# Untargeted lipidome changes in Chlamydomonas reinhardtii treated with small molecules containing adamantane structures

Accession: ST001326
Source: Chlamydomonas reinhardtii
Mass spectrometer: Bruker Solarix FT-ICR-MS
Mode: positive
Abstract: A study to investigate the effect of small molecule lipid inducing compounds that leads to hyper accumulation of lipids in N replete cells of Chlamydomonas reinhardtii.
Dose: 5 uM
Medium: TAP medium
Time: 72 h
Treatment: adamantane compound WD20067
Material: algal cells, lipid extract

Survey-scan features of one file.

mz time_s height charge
738.569 2009 5.4e6 -
764.558 2013 2.3e6 1
737.569 2013 3.8e6 -
739.550 2017 2.4e6 -
646.265 2020 2.2e6 -
1932.276 2021 5.3e6 -
646.236 2021 2.8e6 -
750.544 2021 2.2e6 -
1940.641 2022 4.5e6 -
736.588 2022 3.7e6 -
646.703 2024 2.0e6 -
646.257 2025 3.0e6 -
646.724 2025 2.1e6 -
1944.852 2028 2.8e6 -
1928.130 2030 4.2e6 -
646.220 2035 2.1e6 -
1944.836 2040 2.9e6 -
1932.292 2042 5.2e6 -
1928.136 2042 4.1e6 -
1928.105 2042 4.2e6 -
734.552 2043 2.6e6 -
737.539 2044 2.4e6 -
646.450 2045 2.8e6 -
1940.657 2046 4.6e6 -
646.355 2049 2.3e6 -
646.833 2050 2.2e6 -
764.556 2051 6.0e6 -
1928.108 2053 4.1e6 -
1923.971 2054 2.9e6 -
796.651 2056 2.1e6 -
765.560 2056 3.3e6 -
1944.839 2059 2.9e6 -
1932.305 2066 5.1e6 -
1924.000 2066 2.8e6 -
1936.479 2066 5.7e6 -
736.550 2066 4.5e6 -
766.598 2068 2.7e6 1
1460.787 2068 2.2e6 -
1940.672 2070 4.5e6 -
645.870 2074 2.3e6 -
765.593 2077 8.4e6 -
736.569 2079 4.8e6 -
724.544 2079 2.0e6 -
738.461 2080 3.4e6 -
1940.628 2081 4.6e6 -
1928.107 2086 4.4e6 -
1940.672 2087 4.6e6 -
748.501 2087 2.0e6 -
1944.883 2089 2.9e6 -
1936.481 2090 5.8e6 -
765.590 2092 9.3e6 -
1928.150 2092 4.2e6 -
765.551 2094 4.3e6 -
382.790 2094 2.6e6 -
765.511 2095 5.6e6 -
1940.658 2096 4.5e6 -
646.234 2096 2.6e6 -
766.605 2097 2.9e6 -
736.549 2098 3.6e6 -
738.464 2098 4.0e6 -
822.591 2099 2.2e6 -
764.508 2100 1.1e7 -
740.590 2102 8.2e6 -
382.289 2102 5.3e6 -
822.641 2102 2.8e6 -
766.593 2102 2.9e6 -
1932.302 2103 5.2e6 -
646.262 2103 2.9e6 -
760.553 2103 2.3e6 -
1940.635 2104 4.6e6 -
1944.848 2104 3.0e6 -
1923.972 2105 2.8e6 -
646.315 2105 2.8e6 -
645.848 2105 2.0e6 -
764.548 2106 8.5e6 -
1940.673 2108 4.7e6 -
382.308 2108 2.0e6 -
760.566 2108 2.0e6 -
646.247 2110 2.9e6 -
645.783 2110 2.2e6 -
646.711 2110 2.2e6 -
823.664 2112 3.7e6 -
796.579 2114 6.6e6 -
823.614 2115 2.9e6 -
797.538 2115 2.7e6 -
824.666 2115 2.2e6 -
823.563 2115 2.1e6 -
646.357 2116 2.7e6 2
646.822 2116 2.3e6 -
645.891 2116 2.0e6 -
369.801 2117 3.7e6 -
797.583 2117 3.2e6 -
645.932 2117 2.4e6 -
739.455 2118 2.1e6 1
246.196 2118 2.8e6 3
766.606 2119 2.5e6 -
1944.877 2120 2.8e6 -
736.551 2122 3.0e6 -
646.242 2122 2.2e6 -
369.299 2123 7.8e6 -
1932.318 2124 5.1e6 -
646.292 2125 2.1e6 -
741.595 2126 2.2e6 -
740.591 2128 9.1e6 -
766.607 2129 2.6e6 1
824.667 2129 2.4e6 -
797.630 2130 4.8e6 -
1932.303 2130 5.2e6 -
1924.018 2132 2.9e6 -
796.535 2132 5.5e6 -
646.841 2132 2.0e6 -
1928.173 2134 4.1e6 -
1944.901 2134 2.9e6 -
738.452 2134 4.7e6 1
760.551 2137 2.4e6 -
823.641 2138 3.2e6 -
760.564 2142 2.2e6 -
1940.685 2144 4.5e6 -
1928.165 2144 4.3e6 -
796.628 2145 1.1e7 -
398.305 2145 3.1e6 1
760.550 2149 2.3e6 -
766.593 2150 2.4e6 -
1928.171 2152 4.3e6 -
760.551 2156 2.3e6 -
740.588 2161 7.0e6 -
765.600 2162 7.6e6 -
1936.500 2162 5.8e6 -
823.640 2162 2.7e6 -
1944.904 2163 2.9e6 -
1936.459 2171 5.9e6 -
1932.285 2171 5.3e6 -
766.594 2172 2.3e6 -
1944.883 2180 3.0e6 -
765.592 2181 7.0e6 -
764.555 2181 5.3e6 -
712.568 2181 4.9e6 -
1924.019 2181 3.0e6 -
646.624 2181 2.6e6 -
647.090 2181 2.2e6 -
646.158 2181 2.1e6 -
646.601 2182 2.3e6 -
1932.313 2183 5.2e6 -
740.577 2184 5.0e6 -
646.645 2184 2.9e6 -
647.117 2185 2.2e6 -
646.692 2186 2.3e6 -
823.638 2187 2.4e6 -
1936.487 2188 5.7e6 -
1940.686 2188 4.6e6 -
765.553 2188 3.5e6 -
736.567 2189 2.6e6 -
646.551 2190 2.6e6 -
712.545 2191 4.4e6 -
1936.509 2193 5.8e6 -
1924.040 2193 2.9e6 -
1932.335 2193 5.2e6 -
765.560 2198 3.5e6 -
1924.069 2198 2.8e6 -
712.494 2198 2.5e6 1
646.553 2199 2.5e6 -
713.571 2199 2.4e6 -
646.494 2199 2.8e6 -
712.591 2199 2.3e6 -
736.568 2202 2.2e6 -
646.510 2204 2.6e6 -
1936.532 2205 5.7e6 -
712.545 2207 4.1e6 -
1944.914 2207 2.8e6 -
797.653 2207 2.1e6 -
647.025 2209 2.3e6 -
736.563 2210 2.5e6 -
1928.193 2213 4.3e6 -
646.616 2216 2.6e6 -
646.121 2218 2.3e6 1
647.052 2218 2.1e6 -
1924.050 2219 3.0e6 -
646.583 2219 2.7e6 -
1932.350 2219 5.3e6 -
1940.720 2220 4.6e6 -
764.557 2221 4.3e6 -
1936.524 2222 5.8e6 -
1944.924 2223 3.0e6 -
713.547 2223 2.1e6 -
796.650 2223 3.2e6 -
1944.936 2225 2.8e6 -
646.661 2228 2.7e6 -
647.129 2228 2.1e6 -
646.195 2228 2.1e6 -
1924.068 2233 2.8e6 -
740.582 2235 3.0e6 -
1940.736 2235 4.5e6 -
736.565 2236 2.1e6 -
646.707 2237 2.6e6 -
647.177 2237 2.0e6 -
646.243 2237 2.0e6 -
796.649 2238 3.1e6 -
647.155 2239 2.2e6 -
646.221 2239 2.1e6 -
1944.918 2240 2.9e6 -
1928.184 2241 4.3e6 -
646.197 2241 2.2e6 -
647.130 2241 2.1e6 -
646.664 2242 2.8e6 -
1936.518 2243 5.7e6 -
1924.029 2244 3.0e6 -
646.729 2245 2.5e6 -
1940.680 2249 4.8e6 -
712.542 2249 2.7e6 1
1940.710 2251 4.6e6 -
765.560 2251 2.0e6 -
1936.485 2252 5.9e6 -
739.606 2252 3.9e6 -
764.558 2254 3.1e6 -
646.706 2255 2.3e6 -
1924.046 2258 3.0e6 -
646.668 2259 2.7e6 -
646.715 2263 2.3e6 -
1944.922 2263 2.8e6 -
739.549 2264 4.5e6 -
738.546 2269 8.8e6 -
736.561 2271 2.2e6 -
739.606 2272 3.4e6 -
764.614 2275 2.9e6 -
712.542 2275 2.1e6 -
1936.482 2275 5.8e6 -
738.602 2284 5.6e6 -
739.576 2284 4.5e6 -
739.549 2284 3.7e6 -
645.903 2287 2.2e6 -
646.305 2289 2.7e6 -
1924.015 2292 2.9e6 -
739.605 2292 2.5e6 -
764.614 2293 2.4e6 1
646.740 2293 2.0e6 -
646.360 2299 2.4e6 -
646.381 2301 2.2e6 -
646.509 2302 2.8e6 -
1936.419 2307 5.7e6 -
1932.244 2307 5.4e6 -
1940.612 2307 4.7e6 -
1923.992 2307 3.0e6 -
646.457 2308 2.7e6 -
739.606 2309 2.1e6 -
646.435 2309 2.6e6 -
764.614 2311 2.3e6 -
1928.089 2312 4.4e6 -
645.967 2312 2.2e6 -
739.579 2316 3.5e6 -
646.396 2317 2.5e6 -
646.366 2318 2.1e6 -
1944.860 2320 2.9e6 -
1932.286 2322 5.3e6 -
1928.124 2322 4.3e6 -
764.583 2325 2.0e6 -
1923.961 2326 3.1e6 -
646.257 2328 2.8e6 -
646.735 2328 2.1e6 -
646.719 2332 2.3e6 -
1928.121 2334 4.2e6 -
646.226 2334 2.4e6 -
1936.452 2337 5.8e6 -
1923.984 2338 3.0e6 -
646.295 2338 2.6e6 -
738.575 2340 4.4e6 -
1932.279 2343 5.1e6 -
1936.429 2348 5.7e6 -
1932.253 2348 5.2e6 -
1940.620 2349 4.6e6 -
1928.097 2350 4.3e6 -
646.319 2352 2.7e6 -
646.340 2354 2.6e6 -
645.876 2354 2.1e6 -
646.382 2357 2.2e6 -
1936.491 2358 5.8e6 -
1944.879 2358 2.8e6 -
738.580 2358 4.0e6 -
1928.160 2359 4.1e6 -
1940.689 2361 4.4e6 -
1932.315 2363 5.1e6 -
646.858 2363 2.1e6 -
1936.451 2371 5.8e6 -
1923.979 2371 3.1e6 -
646.301 2371 2.5e6 -
1932.276 2372 5.2e6 -
738.571 2373 3.4e6 1
1940.661 2374 4.7e6 -
1944.873 2374 2.9e6 -
738.577 2376 3.0e6 -
646.264 2378 2.8e6 -
646.737 2378 2.3e6 -
645.799 2378 2.3e6 -
646.239 2384 2.4e6 -
1923.999 2384 2.8e6 -
646.171 2394 2.8e6 -
1936.472 2396 5.8e6 -
1932.296 2398 5.1e6 -
646.317 2398 2.6e6 -
646.294 2402 2.2e6 -
646.271 2404 2.9e6 -
645.807 2404 2.3e6 -
646.736 2404 2.3e6 -
1936.498 2405 5.8e6 -
1932.324 2408 5.3e6 -
1940.692 2408 4.6e6 -
1924.026 2408 2.9e6 -
646.231 2408 2.7e6 -
1936.455 2411 5.9e6 -
1923.984 2422 2.9e6 -
646.380 2422 2.2e6 -
1928.131 2423 4.1e6 -
1944.866 2426 3.0e6 -
646.796 2426 2.3e6 -
646.355 2427 2.3e6 -
1932.287 2429 5.3e6 -
646.278 2429 2.1e6 -
646.302 2430 2.7e6 -
645.837 2430 2.0e6 -
1932.339 2432 5.2e6 -
1944.925 2435 2.8e6 -
646.299 2439 2.5e6 -
1924.036 2440 2.8e6 -
1924.021 2444 2.9e6 -
1940.686 2444 4.7e6 -
1932.317 2446 5.0e6 -
1928.161 2449 4.2e6 -
1923.986 2451 2.9e6 -
1928.127 2453 4.2e6 -
646.189 2454 2.6e6 -
1928.164 2459 4.0e6 -
646.624 2459 2.2e6 -
1936.494 2463 5.9e6 -
1932.318 2464 5.3e6 -
1924.025 2465 3.1e6 -
1928.127 2471 4.0e6 -
1923.981 2473 2.9e6 -
1944.843 2473 2.8e6 -
646.140 2473 2.3e6 2
1928.140 2477 4.2e6 -
1924.001 2480 2.9e6 -
1936.472 2481 5.9e6 -
646.456 2482 2.6e6 -
646.370 2483 2.3e6 -
1932.297 2484 5.2e6 -
646.400 2486 2.5e6 2
1940.666 2489 4.6e6 -
1944.855 2490 2.9e6 -
646.287 2493 2.2e6 -
1928.119 2493 4.3e6 -
646.356 2494 2.7e6 -
646.325 2495 2.4e6 -
646.374 2498 2.5e6 -
1944.887 2511 3.1e6 -
646.821 2515 2.1e6 -
1940.679 2527 4.7e6 -
646.351 2539 2.5e6 -
1924.018 2553 3.0e6 -
1936.484 2555 6.0e6 -
1932.309 2555 5.5e6 -
1928.151 2555 4.2e6 -
1944.890 2555 2.9e6 -
1923.992 2561 3.0e6 -
1924.030 2564 2.8e6 -
1936.504 2565 5.8e6 -
1932.328 2565 5.1e6 -
1940.697 2565 4.5e6 -
1928.170 2565 4.2e6 -
646.583 2567 2.5e6 -
1923.997 2569 2.8e6 -
1940.666 2571 4.7e6 -
1936.506 2573 5.8e6 -
646.550 2574 2.7e6 -
647.016 2574 2.1e6 -
646.084 2574 2.1e6 -
646.271 2579 2.4e6 -
1944.912 2579 2.8e6 -
646.248 2583 2.9e6 -
646.716 2583 2.2e6 -
645.783 2583 2.2e6 -
1928.172 2584 4.3e6 -
1924.033 2589 3.0e6 -
1940.700 2590 4.6e6 -
646.180 2595 2.7e6 -
1924.075 2598 2.9e6 -
1940.742 2601 4.6e6 -
646.288 2602 2.6e6 -
1928.208 2603 4.3e6 -
1944.950 2608 2.8e6 -
1924.069 2608 2.9e6 -
1940.753 2613 4.7e6 -
1924.091 2613 2.9e6 -
1944.966 2614 2.7e6 -
1936.558 2614 5.7e6 -
1944.932 2617 2.8e6 -
646.128 2620 2.5e6 -
1936.530 2620 5.7e6 -
1932.354 2620 5.1e6 -
1924.074 2624 2.8e6 -
1944.962 2629 2.9e6 -
1928.207 2630 4.3e6 -
